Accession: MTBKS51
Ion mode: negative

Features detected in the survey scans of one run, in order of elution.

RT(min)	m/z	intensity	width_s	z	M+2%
9.83	143.986	6.1e0	3	-	-
9.83	126.880	5.1e0	5	-	-
9.84	137.010	3.2e1	17	-	-
9.84	531.276	1.9e1	7	1	-
9.84	157.858	7.1e0	4	-	-
9.84	104.931	5.1e0	4	-	-
9.84	599.623	2.0e0	4	-	-
9.85	170.837	1.2e1	5	-	-
9.86	122.894	8.1e0	9	-	-
9.86	143.863	7.1e0	3	-	-
9.87	112.981	8.3e0	4	-	-
9.87	203.830	3.0e0	3	-	-
9.88	183.011	1.1e1	5	-	-
9.89	134.891	1.5e1	5	-	-
9.89	180.858	6.5e0	5	-	-
9.89	118.996	7.1e0	4	-	-
9.90	197.802	1.6e1	3	-	-
9.91	265.144	6.1e0	5	-	-
9.91	270.785	2.0e0	4	-	-
9.92	206.969	2.3e1	10	-	-
9.92	172.832	1.3e1	4	-	-
9.92	205.837	7.5e0	4	-	-
9.92	198.863	4.1e0	7	-	-
9.94	125.929	1.5e1	11	-	-
9.94	207.832	1.2e1	7	-	-
9.94	168.841	9.1e0	6	-	-
9.94	183.018	9.1e0	8	-	-
9.94	113.938	3.0e0	4	-	-
9.95	100.931	2.6e1	14	-	-
9.96	157.866	6.1e0	4	-	-
9.96	201.803	5.3e0	3	-	-
9.97	145.929	1.5e1	5	-	-
9.97	135.896	8.3e0	3	-	-
9.97	153.878	8.1e0	5	-	-
9.98	102.946	2.0e1	4	-	-
9.98	188.842	8.1e0	3	-	-
9.98	206.822	6.1e0	5	-	-
9.99	183.014	1.0e1	4	-	-
9.99	134.986	9.1e0	4	-	-
10.00	195.811	2.3e1	6	-	-
10.00	272.783	7.1e0	4	-	-
10.00	339.205	6.8e0	3	-	-
10.00	230.865	5.1e0	3	-	-
10.02	134.891	2.7e1	8	-	-
10.02	201.848	3.0e0	5	-	-
10.03	206.970	1.7e1	11	-	-
10.03	143.867	1.1e1	4	-	-
10.03	178.972	1.0e1	4	-	-
10.03	208.830	7.1e0	5	-	-
10.05	118.925	1.0e1	4	-	-
10.05	164.831	9.1e0	2	-	-
10.05	112.986	9.1e0	8	-	-
10.05	100.927	2.4e1	5	-	-
10.05	125.924	1.2e1	4	-	-
10.05	153.865	9.1e0	3	-	-
10.06	162.840	3.1e1	11	-	-
10.06	102.951	2.8e1	4	-	-
10.06	144.920	1.1e1	3	-	-
10.06	152.902	8.0e0	5	-	-
10.07	117.929	2.6e1	13	-	-
10.07	114.932	1.3e1	10	-	-
10.07	101.938	1.0e1	5	-	-
10.07	218.865	8.1e0	4	-	-
10.08	134.894	2.0e1	10	-	-
10.09	127.868	2.1e1	12	-	-
10.09	179.838	8.1e0	6	-	-
10.09	180.870	8.1e0	4	-	-
10.09	141.928	3.0e0	5	-	-
10.10	721.368	1.9e1	5	-	-
10.10	119.901	3.0e0	4	-	-
10.11	160.840	2.2e1	5	-	-
10.11	136.892	1.0e1	5	-	-
10.11	172.828	1.7e1	3	-	-
10.12	188.850	8.1e0	4	-	-
10.13	125.870	2.4e1	2	-	-
10.13	178.982	1.0e1	5	-	-
10.13	128.927	5.1e0	4	-	-
10.13	113.925	4.1e0	5	-	-
10.13	151.921	3.6e0	3	-	-
10.15	145.928	1.5e1	6	-	-
10.16	197.806	2.3e1	5	-	-
10.16	405.257	1.5e1	4	-	-
10.16	721.356	1.5e1	2	-	-
10.17	122.898	5.1e0	3	-	-
10.18	102.945	2.0e1	5	-	-
10.19	675.345	2.1e1	7	-	-
10.19	125.931	1.4e1	6	-	-
10.21	127.873	2.9e1	5	-	-
10.21	163.858	1.2e1	5	-	-
10.22	199.850	1.4e1	5	-	-
10.22	103.916	1.0e1	6	-	-
10.22	145.932	1.0e1	7	-	-
10.22	153.874	7.1e0	4	-	-
10.22	405.270	2.0e1	5	-	-
10.23	160.843	2.6e1	9	-	-
10.23	170.832	1.8e1	5	-	-
10.23	173.875	1.4e1	10	-	-
10.23	174.869	8.1e0	5	-	-
10.23	157.866	8.1e0	4	-	-
10.24	100.932	3.1e1	19	-	-
10.24	195.807	2.2e1	4	-	-
10.24	163.850	1.1e1	2	-	-
10.24	101.929	9.5e0	3	-	-
10.24	122.893	7.1e0	16	-	-
10.24	151.872	5.1e0	4	-	-
10.25	199.807	2.8e1	5	-	-
10.25	102.950	2.2e1	10	-	-
10.25	141.867	1.1e1	6	-	-
10.25	126.881	5.1e0	5	-	-
10.25	104.927	5.1e0	6	-	-
10.26	162.982	1.5e1	29	-	-
10.27	675.360	1.9e1	6	-	-
10.27	112.984	7.1e0	4	-	-
10.28	123.900	6.1e0	5	-	-
10.29	161.863	1.4e1	7	-	-
10.29	721.364	1.4e1	3	-	-
10.29	198.862	4.1e0	4	-	-
10.30	135.902	1.0e1	4	-	-
10.31	183.014	1.1e1	3	-	-
10.31	129.867	7.1e0	6	-	-
10.31	143.989	4.1e0	3	-	-
10.32	162.839	2.6e1	14	-	-
10.32	161.863	1.4e1	7	-	-
10.33	143.860	5.4e0	4	-	-
10.33	160.841	2.8e1	3	-	-
10.33	195.811	2.2e1	8	-	-
10.33	206.971	1.3e1	8	-	-
10.34	125.875	2.9e1	7	-	-
10.34	675.350	1.8e1	8	-	-
10.34	485.269	1.6e1	4	-	-
10.34	187.844	1.1e1	7	-	-
10.34	153.864	6.1e0	4	-	-
10.35	405.256	1.8e1	5	-	-
10.36	145.927	8.1e0	3	-	-
10.37	102.947	2.6e1	19	-	-
10.37	206.830	7.1e0	4	-	-
10.37	113.928	4.1e0	5	-	-
10.38	178.977	9.1e0	3	-	-
10.38	721.355	1.4e1	4	-	-
10.39	173.869	1.3e1	8	-	-
10.39	172.827	1.1e1	6	-	-
10.39	188.850	1.0e1	4	-	-
10.40	170.830	2.0e1	6	-	-
10.40	164.834	7.1e0	6	-	-
10.41	168.844	8.1e0	4	-	-
10.42	123.898	8.1e0	3	-	-
10.43	135.896	6.1e0	5	-	-
10.44	101.923	4.1e0	3	-	-
10.44	125.926	1.9e1	7	-	-
10.45	127.871	2.4e1	9	-	-
10.45	418.960	1.1e1	10	-	-
10.45	143.998	5.1e0	3	-	-
10.46	146.936	1.2e1	4	-	-
10.46	216.849	7.1e0	7	-	-
10.47	134.894	2.2e1	7	-	-
10.48	162.843	2.0e1	4	-	-
10.48	675.344	1.9e1	4	-	-
10.48	135.903	8.1e0	4	-	-
10.48	157.867	7.1e0	7	-	-
10.48	123.879	3.0e0	5	-	-
10.49	405.266	1.7e1	5	-	-
10.49	103.916	1.3e1	6	-	-
10.49	114.936	1.3e1	13	-	-
10.49	183.014	1.2e1	3	-	-
10.49	197.810	2.3e1	4	-	-
10.49	160.843	2.2e1	7	-	-
10.49	177.855	7.9e0	5	-	-
10.49	325.177	6.1e0	5	-	-
10.49	168.986	5.1e0	3	-	-
10.50	722.362	3.6e0	3	-	-
10.51	143.989	5.1e0	6	-	-
10.52	173.868	1.2e1	2	-	-
10.52	198.865	7.1e0	4	-	-
10.52	101.924	6.1e0	5	-	-
10.53	186.853	8.1e0	4	-	-
10.53	129.868	6.1e0	5	-	-
10.54	205.845	1.2e1	5	-	-
10.55	122.892	9.1e0	3	-	-
10.55	112.982	8.1e0	7	-	-
10.55	123.901	6.2e0	4	-	-
10.56	172.831	1.4e1	5	-	-
10.56	144.918	8.5e0	6	-	-
10.57	100.933	2.2e1	5	-	-
10.57	114.931	1.5e1	6	-	-
10.58	207.835	1.2e1	5	-	-
10.59	100.931	2.6e1	28	-	-
10.59	134.988	1.0e1	4	-	-
10.59	184.858	7.3e0	5	-	-
10.60	721.369	1.3e1	3	-	-
10.60	118.987	1.0e1	4	-	-
10.60	485.294	7.1e0	4	-	-
10.61	144.924	1.2e1	5	-	-
10.61	135.900	1.0e1	4	-	-
10.62	136.887	1.2e1	5	-	-
10.62	174.829	7.1e0	4	-	-
10.63	195.809	2.5e1	5	-	-
10.63	112.988	8.5e0	3	-	-
10.64	183.011	1.0e1	3	-	-
10.65	178.975	1.1e1	4	-	-
10.65	418.959	7.7e0	2	-	-
